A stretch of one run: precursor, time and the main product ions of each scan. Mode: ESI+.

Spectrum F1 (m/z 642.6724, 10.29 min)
main peaks, above 15% of base peak | 588.4191, 589.4082, 606.3890, 607.3614, 624.4343, 625.3633
other peaks, below 15% | 570.4081, 571.4359, 623.3903, 624.9384

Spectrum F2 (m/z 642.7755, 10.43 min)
main peaks, above 15% of base peak | 588.4269, 589.3887, 605.4355, 606.4130, 607.3956, 622.4495, 623.4402, 624.3923, 625.3575
other peaks, below 15% | 604.3730

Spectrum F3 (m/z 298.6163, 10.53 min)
main peaks, above 15% of base peak | 147.1811, 179.9972, 201.0685, 215.8968, 279.1667, 280.0322
other peaks, below 15% | 135.1743, 183.2111, 253.1909, 261.1539

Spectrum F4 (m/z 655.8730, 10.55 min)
main peaks, above 15% of base peak | 602.3920, 620.4208, 621.4060, 637.4153, 638.4156
other peaks, below 15% | 584.4589, 585.4204, 603.3795, 619.4178, 639.4289

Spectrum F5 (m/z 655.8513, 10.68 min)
main peaks, above 15% of base peak | 602.4243, 603.4224, 619.3756, 620.4279, 621.3986, 636.2673, 637.4301, 638.4127
other peaks, below 15% | 639.1335, 654.3232

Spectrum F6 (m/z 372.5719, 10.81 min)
main peaks, above 15% of base peak | 353.2608
other peaks, below 15% | 245.1282, 283.1601, 311.1740, 326.2430, 342.9307, 352.9584, 354.1191, 354.3507, 355.1689

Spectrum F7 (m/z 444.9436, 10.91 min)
main peaks, above 15% of base peak | 202.9161, 220.9323, 333.0356, 363.3446, 425.2580, 427.2440, 443.2899
other peaks, below 15% | 315.0461, 334.0429, 409.3232

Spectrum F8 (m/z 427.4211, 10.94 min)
main peaks, above 15% of base peak | 324.3005, 325.2658, 339.2241, 409.2933
other peaks, below 15% | 303.1477, 309.2828, 340.2421, 391.2778, 408.3138, 410.3862

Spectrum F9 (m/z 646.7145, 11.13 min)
main peaks, above 15% of base peak | 297.1202, 375.2201, 616.3463, 617.3672
other peaks, below 15% | 251.1882, 296.1917, 373.2955, 376.3442, 390.2446, 418.2442

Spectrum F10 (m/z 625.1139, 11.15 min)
main peaks, above 15% of base peak | 588.4272, 589.4082, 606.4291, 607.3773
other peaks, below 15% | 570.3881, 571.5382, 576.3969, 590.4272, 608.3676

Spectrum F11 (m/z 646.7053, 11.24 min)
main peaks, above 15% of base peak | 297.1608, 375.2975, 574.2869, 616.3740, 617.3596
other peaks, below 15% | 251.1640, 296.1544, 390.2730, 618.3942, 627.3488

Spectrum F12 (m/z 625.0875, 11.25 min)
main peaks, above 15% of base peak | 588.4293, 589.3900, 606.4128, 607.3904
other peaks, below 15% | 570.4386, 571.3684, 576.4368, 590.4766, 608.3188, 608.4979

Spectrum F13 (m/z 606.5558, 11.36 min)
main peaks, above 15% of base peak | 570.3732, 571.4175, 586.3909, 587.3872, 588.3611, 589.3768
other peaks, below 15% | 351.2736, 569.3387, 572.3990, 590.3983

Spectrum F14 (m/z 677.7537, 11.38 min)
main peaks, above 15% of base peak | 632.3143, 647.2866, 648.2902, 649.3013, 658.3323, 659.3161, 660.4059, 661.3264
other peaks, below 15% | 633.3516, 646.4200

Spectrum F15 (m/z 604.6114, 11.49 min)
main peaks, above 15% of base peak | 586.3794, 587.3591
other peaks, below 15% | 351.2569, 544.3511, 545.3824, 568.4108, 569.4116, 570.3813, 585.3606, 588.4242

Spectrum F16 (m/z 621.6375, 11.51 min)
main peaks, above 15% of base peak | 586.4114, 587.3729, 604.3745, 605.3123
other peaks, below 15% | 558.4114, 568.3994, 585.3934, 602.3682, 603.3602, 619.3888

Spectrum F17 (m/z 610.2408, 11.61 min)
main peaks, above 15% of base peak | 332.0937, 333.1060
other peaks, below 15% | 226.0833, 236.0348, 289.0662, 314.1186, 328.0276, 330.0823, 331.1438, 592.3811

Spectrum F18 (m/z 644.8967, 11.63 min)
main peaks, above 15% of base peak | 374.2662, 375.2305, 390.3155, 407.2953, 561.3385, 562.3806, 614.3757, 626.3976, 627.4265, 628.3079

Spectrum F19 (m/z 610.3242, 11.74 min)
main peaks, above 15% of base peak | 332.1593, 334.2760, 572.4082, 573.4001, 590.3994, 591.3950, 592.3899, 593.3440
other peaks, below 15% | 568.1545, 574.4767

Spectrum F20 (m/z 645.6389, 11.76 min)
main peaks, above 15% of base peak | 374.3323, 390.3383, 407.3369, 617.4228, 629.4420, 630.3689
other peaks, below 15% | 389.2937, 435.3134, 623.4611, 628.2946

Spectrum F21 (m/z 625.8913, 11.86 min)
main peaks, above 15% of base peak | 572.4380, 590.4163, 591.3977, 607.4221, 608.4382
other peaks, below 15% | 573.4392, 589.4183, 592.4047, 607.9341, 609.4496

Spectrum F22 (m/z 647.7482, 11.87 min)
main peaks, above 15% of base peak | 374.1617, 374.3478, 390.3003, 407.2950, 408.3422, 436.3654, 629.4431, 630.3406
other peaks, below 15% | 388.0530, 616.2101

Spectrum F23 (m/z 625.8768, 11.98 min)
main peaks, above 15% of base peak | 572.4829, 589.4832, 590.4457, 591.4266, 606.4961, 607.4199, 608.3925
other peaks, below 15% | 573.4808, 588.4331, 609.3370

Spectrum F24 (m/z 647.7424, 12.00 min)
main peaks, above 15% of base peak | 307.1486, 374.2663, 407.3326, 616.3665, 628.3909, 629.3535, 630.1534, 630.4410, 631.1829, 645.3765

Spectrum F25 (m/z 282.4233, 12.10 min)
main peaks, above 15% of base peak | 149.1530, 247.2202, 248.2316, 265.2060
other peaks, below 15% | 135.1480, 163.1596, 165.2037, 177.1908, 191.1730, 266.1890

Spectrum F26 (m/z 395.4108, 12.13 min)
main peaks, above 15% of base peak | 269.1649, 293.2338, 311.1897, 377.2716
other peaks, below 15% | 241.1330, 251.1821, 253.2068, 271.2197, 307.1546, 376.1452

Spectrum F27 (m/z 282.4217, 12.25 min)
main peaks, above 15% of base peak | 177.1837, 247.2217, 263.1896, 265.2527
other peaks, below 15% | 109.1448, 111.1386, 149.1375, 163.1970, 248.1567, 266.2288

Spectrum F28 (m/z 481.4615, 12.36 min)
main peaks, above 15% of base peak | 283.1780, 355.1956, 356.1836, 407.1445, 421.3066, 435.3264
other peaks, below 15% | 357.1805, 409.1482, 463.1298, 465.2175

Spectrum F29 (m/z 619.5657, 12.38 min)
main peaks, above 15% of base peak | 586.4482, 601.1848, 602.2611, 603.3718
other peaks, below 15% | 337.1547, 485.1651, 499.3245, 600.2908, 603.0784, 604.2675

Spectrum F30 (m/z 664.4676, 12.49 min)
main peaks, above 15% of base peak | 334.1194, 551.2943, 552.2528, 607.3049, 608.3165, 662.3781
other peaks, below 15% | 609.3271, 644.3738, 646.3798, 647.2669

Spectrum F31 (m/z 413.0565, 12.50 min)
main peaks, above 15% of base peak | 365.3372, 393.2717, 394.2820, 396.3900
other peaks, below 15% | 191.1216, 269.1547, 285.1743, 311.3012, 341.2106, 375.2453

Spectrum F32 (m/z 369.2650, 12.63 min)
main peaks, above 15% of base peak | 215.2092, 228.1720, 229.1450, 324.3540, 325.2798, 326.8674, 327.1113, 332.1157, 346.7344, 350.1607

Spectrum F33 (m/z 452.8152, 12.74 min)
main peaks, above 15% of base peak | 312.3619, 313.3354
other peaks, below 15% | 172.1859, 239.1383, 244.2139, 310.3661, 311.3067, 314.3743, 433.2238, 435.1956

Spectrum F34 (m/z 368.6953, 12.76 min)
main peaks, above 15% of base peak | 324.3148, 325.2506
other peaks, below 15% | 147.0820, 187.1140, 216.0222, 269.0778, 344.7979, 349.1577, 351.1538, 358.1841

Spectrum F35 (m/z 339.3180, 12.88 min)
main peaks, above 15% of base peak | 303.2600, 321.2762, 322.3232
other peaks, below 15% | 181.1877, 199.1581, 213.1927, 227.1476, 241.1793, 255.2322, 269.1338

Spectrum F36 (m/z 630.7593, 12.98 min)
main peaks, above 15% of base peak | 280.1407, 281.1675, 373.2851, 375.2364, 376.2848, 390.2594, 612.3724
other peaks, below 15% | 282.1726, 372.2417, 418.2143

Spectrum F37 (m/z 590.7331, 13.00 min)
main peaks, above 15% of base peak | 572.4026, 573.4055
other peaks, below 15% | 177.1358, 315.2645, 351.2953, 502.3804, 503.4129, 520.3414, 521.3849, 574.4576

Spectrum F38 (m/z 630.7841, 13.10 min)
main peaks, above 15% of base peak | 280.1828, 281.1201, 373.2349, 375.2923, 376.2498, 390.2015, 600.3318, 601.3732, 612.4089
other peaks, below 15% | 296.1494

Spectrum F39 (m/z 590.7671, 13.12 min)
main peaks, above 15% of base peak | 572.4181, 573.4002, 574.3630
other peaks, below 15% | 309.2881, 336.1130, 351.2469, 502.3667, 520.3732, 554.3953, 571.3585

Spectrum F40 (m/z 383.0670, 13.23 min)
main peaks, above 15% of base peak | 340.1214, 341.1332, 342.1193
other peaks, below 15% | 336.1218, 339.1861, 359.7837, 360.4449, 363.2322, 365.2059, 365.9724

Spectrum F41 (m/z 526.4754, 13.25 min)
main peaks, above 15% of base peak | 270.2798, 283.2682, 284.2356, 327.1499
other peaks, below 15% | 256.2697, 271.2445, 282.2196, 298.2658, 387.1776, 509.2677

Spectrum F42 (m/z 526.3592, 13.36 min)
main peaks, above 15% of base peak | 270.3165, 283.2517, 284.2313, 297.3005, 327.1674, 339.1422, 451.3557, 507.2653, 508.3031, 509.2639

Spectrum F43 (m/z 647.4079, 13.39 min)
main peaks, above 15% of base peak | 329.1557, 347.2010, 385.2381, 441.2768, 442.2490, 591.2968, 627.3641, 628.4623, 629.3015, 645.3986

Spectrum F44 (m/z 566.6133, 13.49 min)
main peaks, above 15% of base peak | 341.3102, 342.3183, 387.2288, 387.7029, 388.2178
other peaks, below 15% | 385.7457, 386.7556, 388.7398, 507.1348, 551.3064

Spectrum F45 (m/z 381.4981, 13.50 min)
main peaks, above 15% of base peak | 152.1777, 254.3035, 292.2716, 339.1196, 339.3422, 341.1284, 362.0533, 362.2446, 363.1918, 366.2722

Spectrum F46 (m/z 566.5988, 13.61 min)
main peaks, above 15% of base peak | 548.4401, 551.3430, 564.6053
other peaks, below 15% | 341.2476, 387.2033, 387.7512, 511.3517, 521.2717, 547.3628, 549.3331

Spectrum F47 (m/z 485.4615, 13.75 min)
main peaks, above 15% of base peak | 283.2376, 305.0550, 440.4011, 441.3084, 465.4490, 466.2199, 466.4874, 467.2234, 468.3398, 477.8677

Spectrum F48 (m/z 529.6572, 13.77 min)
main peaks, above 15% of base peak | 283.3008, 349.1587, 425.2720, 473.2492, 484.4187, 485.2911, 495.1472, 510.2216, 511.0903, 512.3446

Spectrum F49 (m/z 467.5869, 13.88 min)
main peaks, above 15% of base peak | 239.1289, 283.1427, 326.3638, 355.0155, 427.1949, 448.2742, 449.0754, 449.4138, 451.2164, 459.2210

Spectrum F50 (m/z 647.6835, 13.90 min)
main peaks, above 15% of base peak | 347.1536, 385.1928, 441.2460, 442.2761, 591.3060, 592.2888
other peaks, below 15% | 291.0779, 329.1478, 386.2032, 645.4519

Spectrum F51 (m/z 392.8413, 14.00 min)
main peaks, above 15% of base peak | 149.0241, 166.9867, 279.0839
other peaks, below 15% | 113.1240, 150.0215, 260.1331, 260.8168, 261.3130, 279.8848, 281.1391

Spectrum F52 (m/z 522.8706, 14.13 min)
main peaks, above 15% of base peak | 270.3259, 271.3203, 298.3278, 299.3560
other peaks, below 15% | 268.2466, 272.2353, 283.1676, 300.2558, 417.3657, 477.4033

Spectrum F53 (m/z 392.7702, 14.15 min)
main peaks, above 15% of base peak | 149.0393, 167.0077, 260.0473, 279.0601
other peaks, below 15% | 150.0418, 151.1315, 173.0659, 268.1761, 296.0778, 375.2582

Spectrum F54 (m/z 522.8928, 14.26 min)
main peaks, above 15% of base peak | 270.3277, 298.3513, 299.3341
other peaks, below 15% | 268.3015, 271.3014, 283.1750, 504.3815, 505.2959, 506.3755, 507.4034

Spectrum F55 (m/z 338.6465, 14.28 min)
main peaks, above 15% of base peak | 303.2735, 321.2938, 322.2975
other peaks, below 15% | 109.1363, 139.0804, 149.1096, 163.1388, 191.1659, 205.1866, 304.3014

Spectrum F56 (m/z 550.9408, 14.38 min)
main peaks, above 15% of base peak | 298.3373, 299.3578
other peaks, below 15% | 295.2148, 296.3618, 297.3008, 300.3229, 301.2715, 534.5403

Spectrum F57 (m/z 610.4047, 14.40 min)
main peaks, above 15% of base peak | 355.0088, 356.0275, 357.0028
other peaks, below 15% | 268.9532, 269.9229, 284.9604, 535.3175, 593.2727, 594.2915, 608.5472

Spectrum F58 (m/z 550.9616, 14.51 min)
main peaks, above 15% of base peak | 298.3517
other peaks, below 15% | 227.1862, 297.2684, 433.1399, 461.2429, 491.3640, 504.2626, 506.2879, 507.3557, 533.1665

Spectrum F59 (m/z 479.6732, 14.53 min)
main peaks, above 15% of base peak | 197.0953, 239.1242, 240.2128, 340.1440, 434.3680, 435.0493, 461.1054, 461.4869, 462.4749, 463.3610

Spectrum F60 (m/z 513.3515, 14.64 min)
main peaks, above 15% of base peak | 255.1505, 511.3332
other peaks, below 15% | 256.0977, 283.1968, 327.1678, 343.2239, 472.1788, 494.2599, 494.9476, 496.3380

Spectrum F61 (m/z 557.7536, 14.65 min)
main peaks, above 15% of base peak | 265.1060, 371.2364, 372.2650, 409.2775, 431.1380, 432.2369, 520.6168, 538.4501, 539.2296, 539.5156

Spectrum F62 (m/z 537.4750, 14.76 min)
main peaks, above 15% of base peak | 255.1143
other peaks, below 15% | 197.1074, 213.0985, 256.1188, 266.9904, 477.4661, 491.3173, 492.4135, 497.2559, 530.1227

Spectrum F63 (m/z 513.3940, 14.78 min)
main peaks, above 15% of base peak | 256.2357, 283.3293, 284.2333, 323.2988, 327.1495, 343.1742, 371.2776, 495.3040, 496.2238, 511.3988

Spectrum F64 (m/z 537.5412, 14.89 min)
main peaks, above 15% of base peak | 255.1598, 491.2320, 497.2717
other peaks, below 15% | 197.0693, 256.1684, 402.3781, 477.4483, 492.2679, 496.2364, 521.2673

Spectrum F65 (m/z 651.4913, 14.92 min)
main peaks, above 15% of base peak | 395.2945, 649.3784
other peaks, below 15% | 369.2341, 371.2354, 577.3443, 578.3380, 586.5232, 603.4039, 607.3147, 615.3340

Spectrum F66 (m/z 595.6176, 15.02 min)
main peaks, above 15% of base peak | 255.1308, 313.1785, 314.1872
other peaks, below 15% | 213.0716, 256.1639, 271.1682, 272.1313, 312.1592, 315.1373, 585.2094

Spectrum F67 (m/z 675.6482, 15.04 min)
main peaks, above 15% of base peak | 336.1426, 389.1347, 419.1566, 541.2320, 542.4003, 563.1733, 655.5605, 657.3194, 657.5760, 673.3857

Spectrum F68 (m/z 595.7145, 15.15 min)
main peaks, above 15% of base peak | 255.1548, 271.1046, 313.1716, 314.1616
other peaks, below 15% | 213.0127, 256.1379, 311.2563, 319.2487, 386.1732, 551.3001

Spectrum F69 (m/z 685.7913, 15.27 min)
main peaks, above 15% of base peak | 300.0550, 411.4282, 417.1781, 430.0616, 495.2725, 496.3658, 515.5677, 638.2570, 640.2002, 642.3033

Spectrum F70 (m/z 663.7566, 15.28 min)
main peaks, above 15% of base peak | 495.2527, 551.2992, 552.2786, 607.3016, 608.2775
other peaks, below 15% | 496.3009, 553.3444, 607.8713, 609.2603

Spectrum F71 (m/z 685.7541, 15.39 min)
main peaks, above 15% of base peak | 366.8970, 640.2548, 641.3658
other peaks, below 15% | 233.0222, 354.9878, 573.0542, 612.2080, 619.1158, 683.4282

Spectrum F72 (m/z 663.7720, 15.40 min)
main peaks, above 15% of base peak | 551.2473, 552.3030, 607.3108, 608.2744
other peaks, below 15% | 495.2061, 496.2383, 497.2122, 551.7533, 553.2365, 609.1841

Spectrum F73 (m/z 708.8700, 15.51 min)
main peaks, above 15% of base peak | 607.3228, 663.3951, 664.3191
other peaks, below 15% | 551.3986, 608.3286, 609.3776, 641.6120, 663.7596, 665.3919

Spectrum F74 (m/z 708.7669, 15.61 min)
main peaks, above 15% of base peak | 607.3469, 663.3820, 664.3289
other peaks, below 15% | 323.2829, 429.2661, 551.2885, 608.3254, 641.4869, 664.8016, 665.4139

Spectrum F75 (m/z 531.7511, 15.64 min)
main peaks, above 15% of base peak | 195.1026, 251.1063, 337.1968, 349.1660, 403.2105, 512.4637, 513.3196, 514.1676, 515.2534, 516.2582

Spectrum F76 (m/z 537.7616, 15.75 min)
main peaks, above 15% of base peak | 255.1897, 369.1678, 425.1407, 471.2862, 477.3502, 479.3297, 491.4019, 518.3794, 520.4018, 535.3066

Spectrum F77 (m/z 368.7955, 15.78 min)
main peaks, above 15% of base peak | 324.3082, 325.3333
other peaks, below 15% | 159.0842, 228.9905, 243.2405, 254.1376, 296.2778, 301.1490, 312.3257, 349.1900

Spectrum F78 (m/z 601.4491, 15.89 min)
main peaks, above 15% of base peak | 319.1582, 349.1459, 350.1352, 415.2276, 531.3535, 583.2988, 585.4755, 599.4113
other peaks, below 15% | 320.2603, 560.4605

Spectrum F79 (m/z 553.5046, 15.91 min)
main peaks, above 15% of base peak | 313.1163, 327.1599, 461.3502, 519.3397, 551.4835
other peaks, below 15% | 273.0916, 314.1075, 507.1887, 537.3480, 551.7523

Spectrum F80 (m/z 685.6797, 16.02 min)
main peaks, above 15% of base peak | 640.2651, 641.2663, 683.3505
other peaks, below 15% | 214.0844, 428.9777, 515.3954, 619.1375, 640.9827, 665.4206, 668.4008

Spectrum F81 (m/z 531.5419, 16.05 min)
main peaks, above 15% of base peak | 349.1219, 350.1317, 362.8234, 428.3969, 485.2344, 487.2026, 493.2679, 513.2445, 515.3151, 516.3112

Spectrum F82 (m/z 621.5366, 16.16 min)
main peaks, above 15% of base peak | 237.0706, 322.8972, 325.2602, 397.2092, 575.7545, 587.2947, 603.2119, 603.4453, 604.3642, 619.3599

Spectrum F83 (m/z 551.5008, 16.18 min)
main peaks, above 15% of base peak | 295.1481, 298.3273, 465.1786, 479.2096, 483.0296, 507.4537, 509.4017, 533.2877, 534.4366, 549.4432

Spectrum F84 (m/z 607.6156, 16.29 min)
main peaks, above 15% of base peak | 323.2455, 603.2671, 605.3540
other peaks, below 15% | 255.1656, 435.3138, 506.2727, 544.2850, 588.3914, 589.4001, 590.3180

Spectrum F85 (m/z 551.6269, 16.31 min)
main peaks, above 15% of base peak | 286.9790, 298.3406, 299.2913, 465.2396, 507.1501, 532.3700, 534.3186, 535.2130
other peaks, below 15% | 426.2246, 464.4005

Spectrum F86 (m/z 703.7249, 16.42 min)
main peaks, above 15% of base peak | 263.0578, 419.1643, 569.3030, 570.3148
other peaks, below 15% | 296.2579, 420.1403, 503.2379, 578.1233, 685.4737, 687.2941

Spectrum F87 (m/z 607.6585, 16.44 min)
main peaks, above 15% of base peak | 495.1685, 496.1781, 551.2477, 552.2986, 605.3057
other peaks, below 15% | 323.1151, 439.2182, 553.2651, 561.2708, 591.3245

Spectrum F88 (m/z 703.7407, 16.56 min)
main peaks, above 15% of base peak | 410.1692, 419.1670, 503.3587, 569.3103, 570.2190, 684.4207, 685.3827, 686.4575, 701.4485, 701.7025

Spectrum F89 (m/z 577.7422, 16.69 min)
main peaks, above 15% of base peak | 265.1780, 335.2101, 383.2120, 489.2931, 546.2831, 558.2713, 559.2059, 560.3319, 575.3334, 575.9740

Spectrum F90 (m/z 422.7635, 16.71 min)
main peaks, above 15% of base peak | 336.2571, 337.2668
other peaks, below 15% | 134.1370, 148.1037, 195.0898, 239.1141, 322.2231, 350.2457, 351.2357, 377.2584

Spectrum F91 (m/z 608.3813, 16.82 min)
main peaks, above 15% of base peak | 354.9937, 590.4916, 603.4604, 605.4081, 606.4371
other peaks, below 15% | 268.9271, 463.4906, 481.2406, 602.3407, 604.2559

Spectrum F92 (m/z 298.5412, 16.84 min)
main peaks, above 15% of base peak | 175.0530, 180.0518, 229.0106, 245.2403, 253.0698, 257.1763, 266.7415, 279.2611, 280.0003, 280.2620

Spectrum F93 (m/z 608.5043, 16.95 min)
main peaks, above 15% of base peak | 354.9932, 547.3590, 606.3969
other peaks, below 15% | 268.8970, 519.2345, 550.0921, 551.2695, 571.3528, 590.4442, 592.4019

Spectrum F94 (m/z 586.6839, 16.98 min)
main peaks, above 15% of base peak | 474.3059, 475.2627, 530.3463, 531.2913
other peaks, below 15% | 281.2482, 335.2074, 371.2130, 372.2336, 393.1504, 569.1848

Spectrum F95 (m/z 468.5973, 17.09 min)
main peaks, above 15% of base peak | 239.0795, 283.1451, 355.0127, 409.4455, 451.2564
other peaks, below 15% | 240.0774, 412.1833, 426.3001, 450.3419, 452.0653

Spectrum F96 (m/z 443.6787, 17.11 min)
main peaks, above 15% of base peak | 261.1020, 306.8386, 308.7673, 311.3354, 315.1746, 316.1785, 397.1540, 399.0772, 424.3833, 427.2409

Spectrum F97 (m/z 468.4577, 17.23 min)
main peaks, above 15% of base peak | 135.1424, 239.1411, 283.1086, 311.0020, 354.7695, 355.0234, 450.5166, 451.3090, 452.2425, 466.4869

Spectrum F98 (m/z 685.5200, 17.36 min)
main peaks, above 15% of base peak | 355.0123, 429.0578, 429.9684, 430.9936, 640.2888, 666.5854, 667.5826
other peaks, below 15% | 355.9567, 641.2581, 683.2483

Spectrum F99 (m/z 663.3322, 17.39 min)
main peaks, above 15% of base peak | 336.1754, 549.2513, 551.2683, 552.2662, 607.2973, 608.2938, 663.3377
other peaks, below 15% | 495.2630, 550.2343, 661.4459

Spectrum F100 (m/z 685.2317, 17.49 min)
main peaks, above 15% of base peak | 355.0049, 429.0349, 430.0046, 431.0086, 666.5746, 667.6237
other peaks, below 15% | 356.0212, 640.2381, 648.5486, 668.6013

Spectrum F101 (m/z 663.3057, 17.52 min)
main peaks, above 15% of base peak | 336.1108, 549.2406, 551.3011, 552.2365, 607.2705, 608.2587
other peaks, below 15% | 449.1996, 495.2634, 550.1968, 661.4673

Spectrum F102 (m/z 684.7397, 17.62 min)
main peaks, above 15% of base peak | 429.0143, 430.0458, 666.6406, 667.6038
other peaks, below 15% | 355.0309, 356.0098, 431.0095, 640.2707, 648.5475, 668.6315

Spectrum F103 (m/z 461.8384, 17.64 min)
main peaks, above 15% of base peak | 153.1168, 181.0790, 182.1099, 429.3543
other peaks, below 15% | 151.1142, 167.0690, 177.1089, 191.0752, 415.1967, 430.4099

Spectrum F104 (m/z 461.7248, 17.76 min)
main peaks, above 15% of base peak | 153.1155, 181.0634, 429.3622
other peaks, below 15% | 138.1001, 151.0659, 167.1239, 177.1138, 182.0912, 191.0882, 430.3743

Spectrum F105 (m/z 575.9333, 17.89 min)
main peaks, above 15% of base peak | 314.3672, 512.8355, 529.1693, 541.6057, 549.0597, 552.7350, 555.5490, 556.4444, 558.4554, 559.2751

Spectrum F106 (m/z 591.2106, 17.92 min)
main peaks, above 15% of base peak | 537.1565, 550.5200, 567.3804, 567.8914, 570.0236, 571.5115, 572.0798, 572.4777, 573.1512, 589.2581

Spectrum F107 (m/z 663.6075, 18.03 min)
main peaks, above 15% of base peak | 549.2548, 551.2650, 552.2651, 607.2997, 608.3396
other peaks, below 15% | 495.2502, 496.2278, 550.2900, 641.4308, 647.3014

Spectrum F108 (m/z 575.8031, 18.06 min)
main peaks, above 15% of base peak | 498.4377, 514.3853, 517.7645, 555.7158, 557.2747, 558.3913, 559.3013, 560.2827, 568.0396, 568.7557

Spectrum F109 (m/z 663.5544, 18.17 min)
main peaks, above 15% of base peak | 551.2598, 552.2836, 607.2899, 608.2634
other peaks, below 15% | 495.1935, 543.2682, 549.2301, 609.2868, 647.2603, 648.3015

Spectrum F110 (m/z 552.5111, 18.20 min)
main peaks, above 15% of base peak | 359.9287, 361.8870, 362.8509, 473.4301, 491.0190, 491.3932, 491.8347, 523.4609
other peaks, below 15% | 492.6562, 492.9672

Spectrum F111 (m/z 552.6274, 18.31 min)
main peaks, above 15% of base peak | 361.8875, 362.8673, 493.0582
other peaks, below 15% | 359.8603, 455.1544, 473.3949, 490.4303, 491.0383, 491.4367, 523.7717

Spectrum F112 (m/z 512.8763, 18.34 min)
main peaks, above 15% of base peak | 455.2802, 472.5346, 473.0428, 474.3561, 484.7012, 486.2850, 493.6510, 494.6719, 495.0811, 505.7878

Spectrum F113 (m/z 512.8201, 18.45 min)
main peaks, above 15% of base peak | 474.7682, 485.6953, 486.1371, 487.2950, 491.3060, 492.3733, 493.4272, 495.8304, 504.8406, 506.0399

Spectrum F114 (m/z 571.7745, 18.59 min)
main peaks, above 15% of base peak | 512.6887, 513.7067, 552.6832
other peaks, below 15% | 511.6548, 530.8931, 531.3539, 531.6178, 532.2318, 532.6459, 553.7054

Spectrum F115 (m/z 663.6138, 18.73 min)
main peaks, above 15% of base peak | 551.2084, 607.2876, 608.2841, 647.2866
other peaks, below 15% | 495.1510, 496.2164, 551.3655, 552.2258, 553.2717, 609.2878

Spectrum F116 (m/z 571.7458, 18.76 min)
main peaks, above 15% of base peak | 512.6942, 513.7082, 532.8634, 552.7081
other peaks, below 15% | 525.5255, 531.6338, 531.8836, 533.2341, 548.6589, 559.2722

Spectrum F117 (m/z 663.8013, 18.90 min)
main peaks, above 15% of base peak | 495.2440, 551.2506, 552.2203, 607.3223, 608.2812, 647.3936
other peaks, below 15% | 496.2348, 609.2952, 648.2922, 662.2596

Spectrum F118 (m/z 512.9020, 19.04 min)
main peaks, above 15% of base peak | 474.5541, 476.0054, 482.1810, 489.7878, 490.1497, 491.6597, 492.9021, 495.8982, 504.3343, 508.2092

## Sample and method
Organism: Fungi
Mass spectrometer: amaZon X
Preparation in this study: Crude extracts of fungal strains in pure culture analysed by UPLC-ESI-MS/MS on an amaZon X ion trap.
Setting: root endosphere isolate
Material: crude extract of pure fungal culture
Method: UPLC-ESI-MS/MS, amaZon X
Study: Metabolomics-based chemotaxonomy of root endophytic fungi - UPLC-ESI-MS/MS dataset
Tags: Endophytes, Fungi
